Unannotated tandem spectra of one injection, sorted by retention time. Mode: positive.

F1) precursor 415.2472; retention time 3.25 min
{83.0592  2 / 110.9729  2 / 158.1165  6 / 228.0220  2 / 237.1002  100 / 238.1021  12 / 263.1183  14 / 264.1225  3 / 285.0664  3 / 328.9139  2 / 368.1939  9 / 369.1974  5}

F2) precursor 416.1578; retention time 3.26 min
{158.1135  7 / 237.1006  100 / 238.1037  18 / 239.1045  3 / 244.0400  2 / 263.1149  11 / 285.0653  5 / 368.1930  10 / 369.1967  2 / 416.1597  4}

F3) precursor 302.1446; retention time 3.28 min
{70.0647  11 / 103.0571  4 / 114.0535  7 / 115.0526  6 / 116.0690  5 / 117.0555  9 / 125.0688  7 / 130.0630  47 / 132.0786  51 / 133.0830  17 / 142.0629  22 / 144.0776  10 / 159.0896  100 / 160.0708  6 / 160.0965  5 / 170.0555  7 / 224.8933  4 / 257.1248  4}

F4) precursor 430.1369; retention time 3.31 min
{172.0958  5 / 237.1003  100 / 238.1036  17 / 263.1162  11 / 285.0684  6 / 382.1754  11 / 383.1783  2 / 430.1407  5}

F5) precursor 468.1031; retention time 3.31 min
{86.0957  4 / 148.0482  32 / 148.0851  9 / 149.0509  2 / 176.0793  100 / 177.0840  12 / 205.1029  3 / 225.0755  3 / 254.1129  2 / 388.1502  43 / 389.1544  17 / 390.1490  18 / 391.1606  5 / 468.1042  4}

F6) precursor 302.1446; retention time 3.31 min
{70.0669  7 / 74.9303  6 / 78.0324  7 / 114.0527  9 / 115.0513  7 / 117.0538  6 / 121.0701  7 / 125.0659  9 / 130.0637  21 / 132.0796  52 / 142.0646  8 / 144.0805  6 / 148.0864  6 / 159.0884  100 / 160.0921  6 / 170.0580  13 / 172.0756  6 / 176.0826  12 / 189.1380  5 / 192.0091  5}

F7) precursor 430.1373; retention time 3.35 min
{146.0813  3 / 172.0950  3 / 237.1002  100 / 238.1046  18 / 263.1163  12 / 265.0630  3 / 285.0682  8 / 351.0704  3 / 376.1532  2 / 382.1772  12 / 383.1776  5 / 430.1378  8}

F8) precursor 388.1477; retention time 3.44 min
{78.0333  3 / 96.0432  2 / 133.0737  4 / 148.0484  70 / 148.0849  18 / 149.0518  6 / 149.0883  2 / 176.0797  100 / 177.0828  10 / 388.1522  13}

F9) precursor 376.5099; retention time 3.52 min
{132.0980  6 / 193.1273  4 / 221.1056  100 / 222.1115  29 / 269.0719  26 / 270.0754  5 / 282.0966  5 / 294.8988  5 / 312.9064  6 / 330.9227  4 / 374.1562  10}

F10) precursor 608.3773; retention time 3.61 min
{89.0573  47 / 133.0830  46 / 213.1237  40 / 296.1955  100 / 375.1326  39 / 473.9854  36}

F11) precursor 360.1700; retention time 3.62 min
{89.0590  6 / 136.0796  7 / 272.9471  6 / 277.0622  6 / 280.9307  7 / 302.8906  7 / 357.1740  9 / 360.1728  100}

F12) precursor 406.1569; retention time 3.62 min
{120.0795  5 / 182.0555  49 / 183.0597  5 / 196.9510  4 / 210.0854  100 / 211.0871  12 / 283.1078  4 / 350.9298  4 / 406.1613  19}

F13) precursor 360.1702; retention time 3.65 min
{297.4817  7 / 357.1648  9 / 357.6705  6 / 360.1736  100}

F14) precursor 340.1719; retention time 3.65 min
{144.1006  98 / 187.4699  100}

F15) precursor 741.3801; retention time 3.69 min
{741.3890  100}

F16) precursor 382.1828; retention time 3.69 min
{84.0796  2 / 87.0976  2 / 89.0563  2 / 331.2123  2 / 339.1336  2 / 379.1792  2 / 379.6782  6 / 382.1874  100}

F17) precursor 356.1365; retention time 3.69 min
{114.0895  4 / 196.0742  3 / 221.1050  100 / 222.1082  17 / 247.1211  15 / 269.0718  3 / 308.1745  7}

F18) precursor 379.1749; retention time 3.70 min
{72.0790  15 / 86.0951  33 / 120.0788  18 / 133.0833  12 / 185.1626  39 / 213.1538  13 / 233.1626  14 / 251.0878  8 / 279.1688  8 / 282.1240  9 / 294.8916  8 / 357.1646  13 / 357.6721  10 / 379.1777  100}

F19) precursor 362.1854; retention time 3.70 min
{89.0591  8 / 120.0792  4 / 133.0832  10 / 173.1299  6 / 225.1480  4 / 288.9254  6 / 341.2398  4 / 359.1795  4 / 359.6778  11 / 362.1886  100}

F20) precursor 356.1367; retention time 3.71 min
{114.0890  4 / 178.0617  2 / 196.0764  3 / 198.0351  3 / 219.0892  3 / 221.1056  100 / 222.1089  15 / 247.1214  14 / 308.1758  6}

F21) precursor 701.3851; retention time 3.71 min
{644.0079  2 / 698.3698  3 / 701.3941  100}

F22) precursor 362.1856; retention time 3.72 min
{111.0444  15 / 120.0803  18 / 123.0821  15 / 133.0866  19 / 188.0733  16 / 226.1139  17 / 268.9971  17 / 284.0929  16 / 284.8860  16 / 359.6829  17 / 360.1774  31 / 362.1883  100}

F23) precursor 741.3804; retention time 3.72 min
{678.9342  2 / 741.3895  100}

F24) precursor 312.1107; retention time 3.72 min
{70.0641  6 / 158.9459  3 / 172.0872  4 / 178.0605  15 / 195.0904  20 / 196.0749  15 / 198.0343  9 / 199.0381  7 / 207.0904  4 / 210.0364  6 / 221.1054  100 / 222.1082  23 / 247.1217  15 / 248.1274  6 / 260.9278  4 / 264.1483  28 / 265.1512  3 / 312.1136  9}

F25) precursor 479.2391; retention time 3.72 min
{89.0603  20 / 113.0574  20 / 386.9524  19 / 476.2328  100 / 476.7360  91 / 477.2447  41 / 477.4641  19}

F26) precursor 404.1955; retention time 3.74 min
{192.0353  1 / 210.0884  2 / 217.0980  2 / 350.9622  2 / 401.1987  2 / 401.6937  8 / 402.1908  3 / 404.1999  100}

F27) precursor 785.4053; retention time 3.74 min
{785.4141  100}

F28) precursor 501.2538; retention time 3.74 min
{111.0439  2 / 223.0615  2 / 243.1304  3 / 477.2418  2 / 498.2452  20 / 498.7518  10 / 499.2584  4 / 501.2564  100}

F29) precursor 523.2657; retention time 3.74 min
{229.1548  5 / 472.1598  5 / 520.2608  7 / 520.7649  9 / 523.2714  100}

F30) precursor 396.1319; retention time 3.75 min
{86.0966  5 / 89.0559  6 / 99.0422  5 / 112.0471  6 / 120.0788  5 / 128.0687  43 / 129.0765  5 / 132.1046  7 / 180.0780  6 / 201.0431  5 / 205.0921  5 / 219.0948  5 / 221.1048  100 / 247.1207  42 / 269.0732  7 / 352.1904  5 / 391.1993  6}

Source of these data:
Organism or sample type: Homo sapiens
Instrument: maXis
Preparation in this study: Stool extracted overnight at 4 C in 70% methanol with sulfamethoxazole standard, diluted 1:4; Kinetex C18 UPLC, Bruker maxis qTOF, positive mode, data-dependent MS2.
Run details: material: feces; clinical group: Crohn's disease
Title: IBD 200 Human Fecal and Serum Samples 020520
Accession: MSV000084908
